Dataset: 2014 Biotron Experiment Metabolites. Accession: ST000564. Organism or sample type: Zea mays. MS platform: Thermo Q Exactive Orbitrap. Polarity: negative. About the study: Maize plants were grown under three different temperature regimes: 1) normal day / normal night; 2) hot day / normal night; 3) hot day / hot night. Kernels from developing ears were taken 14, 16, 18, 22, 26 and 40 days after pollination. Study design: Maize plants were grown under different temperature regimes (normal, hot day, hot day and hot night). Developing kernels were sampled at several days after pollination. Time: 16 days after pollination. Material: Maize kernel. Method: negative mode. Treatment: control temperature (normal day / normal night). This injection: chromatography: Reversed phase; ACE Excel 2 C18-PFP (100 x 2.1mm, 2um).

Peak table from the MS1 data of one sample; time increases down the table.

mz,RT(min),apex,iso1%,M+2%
174.944,4.12,2.5e4,-,-
214.933,4.13,2.3e4,-,-
99.008,4.14,9.5e4,-,-
328.893,4.14,4.3e4,-,-
402.897,4.14,3.7e4,-,-
265.092,4.14,2.3e4,-,-
611.145,4.16,3.5e4,31,-
171.941,4.17,8.0e4,-,-
185.043,4.18,9.9e4,-,-
144.942,4.19,9.8e4,-,-
306.077,4.21,3.8e4,-,-
117.055,4.22,2.7e5,8,-
191.056,4.23,3.2e4,-,-
220.924,4.24,3.4e4,-,-
316.896,4.28,2.9e4,-,-
154.946,4.29,5.9e4,-,-
396.882,4.31,2.6e4,-,-
78.958,4.33,5.3e4,-,-
429.123,4.33,4.0e4,-,-
197.940,4.34,1.3e5,-,-
92.007,4.37,1.7e5,-,-
174.935,4.40,5.2e4,-,-
89.024,4.42,2.2e5,-,-
286.933,4.42,5.1e4,-,-
78.958,4.43,5.9e4,-,-
216.929,4.43,4.2e4,-,-
170.941,4.47,2.4e5,-,-
266.905,4.47,4.2e4,-,-
396.881,4.47,2.5e4,-,-
99.008,4.50,9.6e4,-,-
376.902,4.52,7.1e4,-,-
264.908,4.52,4.3e4,-,-
370.884,4.52,3.5e4,-,-
211.022,4.52,2.3e4,-,-
240.910,4.53,6.1e4,-,-
150.963,4.54,5.6e4,-,-
374.909,4.54,3.1e4,-,-
91.093,4.55,2.6e4,-,-
334.876,4.55,2.6e4,-,-
174.934,4.59,5.6e4,-,-
